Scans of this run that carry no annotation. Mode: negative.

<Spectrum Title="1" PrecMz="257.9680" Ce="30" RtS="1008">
<ms2>
<Peak mz="213.751" intensity="6"/>
<Peak mz="195.236" intensity="5"/>
<Peak mz="171.956" intensity="18"/>
<Peak mz="145.941" intensity="10"/>
<Peak mz="128.009" intensity="100"/>
<Peak mz="108.894" intensity="6"/>
<Peak mz="108.026" intensity="6"/>
<Peak mz="61.963" intensity="5"/>
</ms2>
</Spectrum>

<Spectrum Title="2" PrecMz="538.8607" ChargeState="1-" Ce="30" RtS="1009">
<ms2>
<Peak mz="523.454" intensity="20"/>
<Peak mz="508.518" intensity="37"/>
<Peak mz="450.286" intensity="10"/>
<Peak mz="404.448" intensity="11"/>
<Peak mz="212.175" intensity="13"/>
<Peak mz="212.159" intensity="83"/>
<Peak mz="212.149" intensity="14"/>
<Peak mz="112.914" intensity="10"/>
<Peak mz="91.021" intensity="22"/>
<Peak mz="59.013" intensity="100"/>
</ms2>
</Spectrum>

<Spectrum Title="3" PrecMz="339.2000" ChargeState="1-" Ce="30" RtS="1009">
<ms2>
<Peak mz="339.200" intensity="100"/>
<Peak mz="210.892" intensity="25"/>
<Peak mz="210.881" intensity="4"/>
<Peak mz="178.167" intensity="2"/>
<Peak mz="128.009" intensity="2"/>
<Peak mz="118.022" intensity="2"/>
<Peak mz="102.913" intensity="2"/>
<Peak mz="97.871" intensity="2"/>
</ms2>
</Spectrum>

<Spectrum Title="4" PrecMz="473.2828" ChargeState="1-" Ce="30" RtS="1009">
<ms2>
<Peak mz="473.283" intensity="100"/>
<Peak mz="395.400" intensity="3"/>
<Peak mz="175.840" intensity="3"/>
<Peak mz="128.094" intensity="3"/>
<Peak mz="56.991" intensity="3"/>
</ms2>
</Spectrum>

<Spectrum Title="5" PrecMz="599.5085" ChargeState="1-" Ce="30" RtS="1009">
<ms2>
<Peak mz="210.229" intensity="75"/>
<Peak mz="208.952" intensity="87"/>
<Peak mz="191.900" intensity="74"/>
<Peak mz="91.021" intensity="100"/>
</ms2>
</Spectrum>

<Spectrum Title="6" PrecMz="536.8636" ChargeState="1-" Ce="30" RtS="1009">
<ms2>
<Peak mz="507.514" intensity="35"/>
<Peak mz="460.808" intensity="15"/>
<Peak mz="333.989" intensity="16"/>
<Peak mz="250.081" intensity="15"/>
<Peak mz="176.864" intensity="16"/>
<Peak mz="162.127" intensity="17"/>
<Peak mz="115.949" intensity="15"/>
<Peak mz="93.027" intensity="14"/>
<Peak mz="59.013" intensity="100"/>
</ms2>
</Spectrum>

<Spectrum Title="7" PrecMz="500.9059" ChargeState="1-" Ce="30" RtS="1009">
<ms2>
<Peak mz="346.955" intensity="32"/>
<Peak mz="202.858" intensity="25"/>
<Peak mz="192.111" intensity="23"/>
<Peak mz="186.134" intensity="28"/>
<Peak mz="93.017" intensity="100"/>
<Peak mz="73.897" intensity="30"/>
<Peak mz="55.915" intensity="27"/>
<Peak mz="55.016" intensity="25"/>
</ms2>
</Spectrum>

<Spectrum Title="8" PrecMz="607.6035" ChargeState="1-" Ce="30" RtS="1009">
<ms2>
<Peak mz="607.603" intensity="100"/>
<Peak mz="557.087" intensity="42"/>
<Peak mz="499.426" intensity="40"/>
<Peak mz="401.826" intensity="44"/>
<Peak mz="198.249" intensity="39"/>
<Peak mz="170.940" intensity="32"/>
<Peak mz="146.868" intensity="44"/>
<Peak mz="143.125" intensity="42"/>
<Peak mz="132.029" intensity="40"/>
<Peak mz="110.847" intensity="36"/>
<Peak mz="104.144" intensity="41"/>
<Peak mz="91.021" intensity="45"/>
<Peak mz="59.013" intensity="88"/>
</ms2>
</Spectrum>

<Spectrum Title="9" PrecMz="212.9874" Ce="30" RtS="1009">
<ms2>
<Peak mz="210.259" intensity="23"/>
<Peak mz="210.251" intensity="5"/>
<Peak mz="179.207" intensity="3"/>
<Peak mz="169.122" intensity="3"/>
<Peak mz="168.989" intensity="29"/>
<Peak mz="166.993" intensity="4"/>
<Peak mz="164.982" intensity="3"/>
<Peak mz="164.834" intensity="3"/>
<Peak mz="158.977" intensity="3"/>
<Peak mz="128.009" intensity="100"/>
<Peak mz="118.923" intensity="30"/>
<Peak mz="112.984" intensity="6"/>
<Peak mz="58.950" intensity="4"/>
</ms2>
</Spectrum>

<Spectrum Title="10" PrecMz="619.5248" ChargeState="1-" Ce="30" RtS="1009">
<ms2>
<Peak mz="457.207" intensity="26"/>
<Peak mz="442.354" intensity="25"/>
<Peak mz="439.002" intensity="23"/>
<Peak mz="419.249" intensity="24"/>
<Peak mz="383.173" intensity="23"/>
<Peak mz="313.354" intensity="24"/>
<Peak mz="237.906" intensity="22"/>
<Peak mz="210.265" intensity="77"/>
<Peak mz="210.243" intensity="78"/>
<Peak mz="150.988" intensity="100"/>
<Peak mz="128.009" intensity="28"/>
<Peak mz="85.976" intensity="22"/>
</ms2>
</Spectrum>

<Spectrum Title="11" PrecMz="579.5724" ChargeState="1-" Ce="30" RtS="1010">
<ms2>
<Peak mz="579.572" intensity="100"/>
<Peak mz="561.572" intensity="14"/>
<Peak mz="549.561" intensity="20"/>
<Peak mz="541.908" intensity="13"/>
<Peak mz="529.539" intensity="15"/>
<Peak mz="450.497" intensity="14"/>
<Peak mz="250.829" intensity="12"/>
<Peak mz="231.135" intensity="14"/>
<Peak mz="207.038" intensity="13"/>
<Peak mz="202.117" intensity="12"/>
<Peak mz="91.021" intensity="14"/>
<Peak mz="59.013" intensity="80"/>
<Peak mz="52.009" intensity="13"/>
<Peak mz="50.054" intensity="14"/>
</ms2>
</Spectrum>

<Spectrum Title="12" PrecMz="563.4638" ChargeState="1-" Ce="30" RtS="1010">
<ms2>
<Peak mz="554.158" intensity="51"/>
<Peak mz="495.479" intensity="100"/>
<Peak mz="385.085" intensity="47"/>
<Peak mz="383.689" intensity="52"/>
<Peak mz="340.750" intensity="47"/>
<Peak mz="241.915" intensity="40"/>
<Peak mz="201.038" intensity="42"/>
<Peak mz="165.882" intensity="51"/>
<Peak mz="70.095" intensity="37"/>
<Peak mz="62.010" intensity="59"/>
<Peak mz="59.013" intensity="54"/>
</ms2>
</Spectrum>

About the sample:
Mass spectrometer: Thermo Q Exactive HF-X Orbitrap
Study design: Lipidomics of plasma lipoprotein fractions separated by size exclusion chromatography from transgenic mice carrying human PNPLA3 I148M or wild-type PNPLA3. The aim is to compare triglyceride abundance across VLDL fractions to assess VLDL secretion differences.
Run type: pooled QC
Method: reversed phase C30, polarity switching
Run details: sample source: Plasma VLDL Fraction; chromatography: Reversed phase; Thermo Accucore C30 (150 x 2.1 mm, 2.6 µm); material: Blood (plasma)
Data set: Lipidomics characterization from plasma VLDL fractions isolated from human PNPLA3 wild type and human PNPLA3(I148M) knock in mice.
